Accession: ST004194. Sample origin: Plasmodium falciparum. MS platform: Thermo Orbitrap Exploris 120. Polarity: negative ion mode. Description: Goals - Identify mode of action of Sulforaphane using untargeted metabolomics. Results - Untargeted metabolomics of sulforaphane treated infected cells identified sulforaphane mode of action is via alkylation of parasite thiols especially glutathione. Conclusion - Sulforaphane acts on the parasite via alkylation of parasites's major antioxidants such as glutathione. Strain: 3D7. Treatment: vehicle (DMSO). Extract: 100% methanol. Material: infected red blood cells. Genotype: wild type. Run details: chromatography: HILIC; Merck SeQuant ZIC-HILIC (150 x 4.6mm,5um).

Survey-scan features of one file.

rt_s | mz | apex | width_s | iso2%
857 | 451.308 | 6.3e4 | 32 | -
858 | 96.009 | 9.4e4 | 21 | -
860 | 154.915 | 7.2e5 | 6 | -
861 | 118.918 | 7.5e4 | 5 | -
863 | 451.350 | 6.9e4 | 26 | -
863 | 782.553 | 6.8e4 | 22 | -
865 | 161.953 | 6.6e4 | 26 | -
866 | 612.642 | 4.6e5 | 30 | -
866 | 378.769 | 9.2e4 | 27 | -
866 | 743.598 | 7.8e4 | 15 | -
866 | 117.963 | 6.9e4 | 25 | -
866 | 731.575 | 6.4e4 | 16 | -
867 | 338.815 | 3.4e5 | 26 | -
867 | 679.504 | 2.4e5 | 41 | -
867 | 200.903 | 2.3e5 | 19 | -
867 | 750.554 | 1.8e5 | 26 | -
867 | 74.968 | 1.7e5 | 28 | -
867 | 850.510 | 1.3e5 | 27 | -
867 | 177.931 | 8.1e4 | 23 | -
867 | 296.824 | 6.6e4 | 27 | -
867 | 118.964 | 6.3e4 | 20 | -
868 | 436.774 | 6.4e5 | 30 | -
868 | 713.597 | 1.4e5 | 24 | -
868 | 141.974 | 1.3e5 | 26 | -
868 | 260.906 | 1.3e5 | 22 | -
868 | 952.465 | 6.8e4 | 21 | -
868 | 595.662 | 6.6e4 | 24 | -
869 | 118.958 | 5.3e5 | 25 | -
869 | 376.771 | 5.2e5 | 32 | -
869 | 536.730 | 2.8e5 | 32 | -
869 | 172.926 | 2.5e5 | 20 | -
869 | 224.166 | 1.6e5 | 53 | -
869 | 890.465 | 1.5e5 | 26 | -
869 | 119.002 | 1.3e5 | 22 | -
869 | 538.728 | 1.3e5 | 32 | -
869 | 75.278 | 1.2e5 | 38 | -
869 | 625.663 | 1.1e5 | 26 | -
869 | 790.508 | 1.1e5 | 24 | -
869 | 926.422 | 9.1e4 | 24 | -
869 | 682.597 | 7.4e4 | 12 | -
869 | 626.662 | 7.2e4 | 18 | -
869 | 570.650 | 7.1e4 | 31 | -
869 | 732.575 | 7.0e4 | 21 | -
869 | 783.553 | 6.9e4 | 14 | -
869 | 895.532 | 6.4e4 | 22 | -
870 | 474.730 | 5.1e5 | 33 | -
870 | 614.640 | 3.0e5 | 27 | -
870 | 650.598 | 3.0e5 | 29 | -
870 | 156.913 | 2.2e5 | 20 | -
870 | 162.947 | 2.1e5 | 27 | -
870 | 636.687 | 2.1e5 | 33 | -
870 | 575.685 | 1.7e5 | 23 | -
870 | 568.652 | 1.5e5 | 33 | -
870 | 788.510 | 1.3e5 | 26 | -
870 | 210.882 | 1.3e5 | 22 | -
870 | 638.685 | 1.2e5 | 26 | -
870 | 794.576 | 1.1e5 | 16 | -
870 | 914.509 | 1.0e5 | 20 | -
870 | 516.681 | 9.7e4 | 31 | -
870 | 928.420 | 8.7e4 | 26 | -
870 | 725.619 | 8.0e4 | 25 | -
870 | 724.620 | 7.9e4 | 16 | -
870 | 745.597 | 7.8e4 | 21 | -
870 | 874.555 | 7.8e4 | 23 | -
870 | 762.575 | 7.7e4 | 10 | -
870 | 751.554 | 6.8e4 | 23 | -
870 | 793.577 | 6.6e4 | 25 | -
870 | 863.532 | 6.4e4 | 24 | 53
871 | 514.683 | 4.2e5 | 31 | -
871 | 216.916 | 3.6e5 | 20 | -
871 | 674.642 | 3.6e5 | 29 | -
871 | 712.598 | 2.8e5 | 26 | -
871 | 714.596 | 2.1e5 | 27 | -
871 | 254.872 | 1.7e5 | 20 | -
871 | 812.554 | 1.6e5 | 24 | -
871 | 752.552 | 1.5e5 | 24 | -
871 | 763.575 | 1.2e5 | 21 | -
871 | 643.642 | 1.2e5 | 23 | -
871 | 594.663 | 1.2e5 | 26 | -
871 | 240.857 | 1.0e5 | 21 | -
871 | 1026.377 | 8.3e4 | 23 | -
871 | 912.511 | 8.2e4 | 17 | -
871 | 882.510 | 7.1e4 | 18 | -
871 | 781.555 | 6.5e4 | 19 | -
871 | 606.685 | 6.4e4 | 20 | -
872 | 694.619 | 1.5e5 | 26 | -
872 | 298.862 | 1.4e5 | 19 | -
872 | 693.619 | 1.1e5 | 21 | -
872 | 776.597 | 1.0e5 | 26 | -
872 | 662.619 | 9.0e4 | 19 | -
872 | 1028.376 | 8.8e4 | 22 | -
872 | 892.463 | 7.1e4 | 24 | -
872 | 851.510 | 6.5e4 | 18 | -
872 | 838.597 | 6.4e4 | 25 | -
873 | 514.334 | 3.5e5 | 27 | -
873 | 432.738 | 3.2e5 | 33 | -
873 | 644.641 | 1.6e5 | 25 | -
873 | 613.641 | 1.0e5 | 18 | -
873 | 795.575 | 7.1e4 | 26 | -
874 | 814.553 | 1.4e5 | 22 | -
874 | 525.707 | 1.1e5 | 29 | -
874 | 744.597 | 1.1e5 | 23 | -
874 | 845.553 | 6.4e4 | 25 | -
874 | 574.686 | 3.2e5 | 31 | -
874 | 676.641 | 2.1e5 | 29 | -
874 | 576.684 | 1.6e5 | 29 | -
874 | 121.041 | 1.6e5 | 41 | -
874 | 888.466 | 1.5e5 | 26 | -
874 | 645.640 | 1.3e5 | 18 | -
874 | 774.598 | 1.2e5 | 24 | -
874 | 736.643 | 9.3e4 | 28 | -
874 | 130.975 | 7.2e4 | 27 | -
874 | 990.421 | 7.1e4 | 22 | -
875 | 453.336 | 3.6e5 | 68 | -
875 | 438.772 | 2.3e5 | 32 | -
875 | 476.727 | 2.2e5 | 32 | -
875 | 652.596 | 1.9e5 | 29 | -
875 | 663.619 | 1.3e5 | 21 | 29
875 | 392.784 | 1.2e5 | 27 | -
875 | 593.663 | 1.2e5 | 25 | -
875 | 624.664 | 1.0e5 | 26 | -
875 | 398.818 | 9.4e4 | 25 | -
875 | 876.553 | 7.6e4 | 24 | -
875 | 451.348 | 6.8e4 | 30 | -
875 | 616.638 | 6.5e4 | 32 | -
876 | 852.509 | 1.3e5 | 26 | 47
876 | 844.554 | 8.8e4 | 25 | -
876 | 836.599 | 7.5e4 | 29 | -
876 | 764.575 | 7.1e4 | 26 | -
880 | 524.708 | 1.1e5 | 22 | -
882 | 118.918 | 6.4e4 | 5 | -
891 | 496.712 | 1.6e5 | 15 | -
891 | 451.308 | 6.9e4 | 32 | -
891 | 416.764 | 6.5e4 | 15 | -
893 | 272.838 | 8.3e4 | 12 | -
894 | 358.799 | 2.4e5 | 15 | -
894 | 360.797 | 7.0e4 | 17 | -
895 | 276.854 | 3.3e5 | 15 | -
895 | 294.851 | 9.3e4 | 15 | -
895 | 165.041 | 1.8e5 | 48 | -
895 | 103.004 | 7.0e4 | 86 | -
897 | 307.151 | 3.8e5 | 16 | -
897 | 611.403 | 1.2e5 | 37 | -
897 | 342.825 | 9.0e4 | 10 | -
898 | 489.303 | 5.3e5 | 35 | -
898 | 260.880 | 1.1e5 | 14 | -
898 | 254.863 | 8.7e4 | 16 | -
900 | 278.877 | 6.8e4 | 10 | -
901 | 172.958 | 3.8e5 | 8 | -
902 | 172.917 | 6.7e4 | 22 | -
904 | 204.913 | 8.9e4 | 17 | -
904 | 238.889 | 8.1e4 | 14 | -
905 | 488.309 | 4.6e5 | 36 | -
905 | 547.317 | 7.9e4 | 23 | -
906 | 165.041 | 1.6e5 | 18 | -
906 | 169.098 | 1.5e5 | 32 | -
906 | 195.051 | 6.8e4 | 27 | -
907 | 166.984 | 2.6e5 | 28 | -
907 | 121.041 | 1.4e5 | 22 | -
907 | 96.977 | 9.7e4 | 39 | -
908 | 172.958 | 5.2e5 | 15 | -
908 | 191.020 | 3.3e5 | 13 | -
908 | 548.311 | 8.4e4 | 21 | -
909 | 386.238 | 3.5e5 | 36 | -
909 | 398.824 | 1.3e5 | 8 | -
909 | 478.791 | 8.3e4 | 8 | -
912 | 356.814 | 1.1e5 | 8 | -
913 | 340.840 | 2.2e5 | 8 | -
914 | 191.020 | 6.8e5 | 6 | -
915 | 165.019 | 4.9e5 | 168 | -
916 | 175.025 | 7.7e4 | 40 | -
917 | 131.082 | 1.5e5 | 4 | -
917 | 74.994 | 1.3e5 | 168 | -
918 | 173.045 | 1.0e5 | 28 | -
918 | 154.947 | 9.1e4 | 25 | -
919 | 569.265 | 6.0e5 | 9 | 6
919 | 190.044 | 6.9e4 | 20 | -
920 | 131.083 | 2.0e5 | 5 | -
922 | 192.911 | 1.4e5 | 20 | -
923 | 117.929 | 1.9e5 | 19 | -
923 | 147.030 | 9.8e4 | 85 | -
924 | 195.906 | 4.4e5 | 20 | -
924 | 114.934 | 8.1e4 | 21 | -
925 | 196.976 | 2.2e5 | 7 | -
925 | 272.883 | 1.8e5 | 20 | -
925 | 143.916 | 1.8e5 | 23 | -
925 | 282.856 | 1.8e5 | 11 | -
925 | 111.009 | 1.8e5 | 11 | -
925 | 216.854 | 8.1e4 | 8 | -
925 | 538.717 | 6.4e4 | 6 | -
926 | 276.847 | 3.0e5 | 10 | -
926 | 249.876 | 2.9e5 | 7 | -
926 | 196.895 | 2.3e5 | 7 | -
926 | 276.839 | 1.4e5 | 11 | -
926 | 118.942 | 1.1e5 | 10 | -
926 | 516.748 | 9.6e4 | 6 | -
926 | 358.850 | 9.5e4 | 11 | -
926 | 338.816 | 8.7e4 | 5 | -
926 | 279.846 | 7.8e4 | 8 | -
926 | 138.971 | 7.1e4 | 8 | -
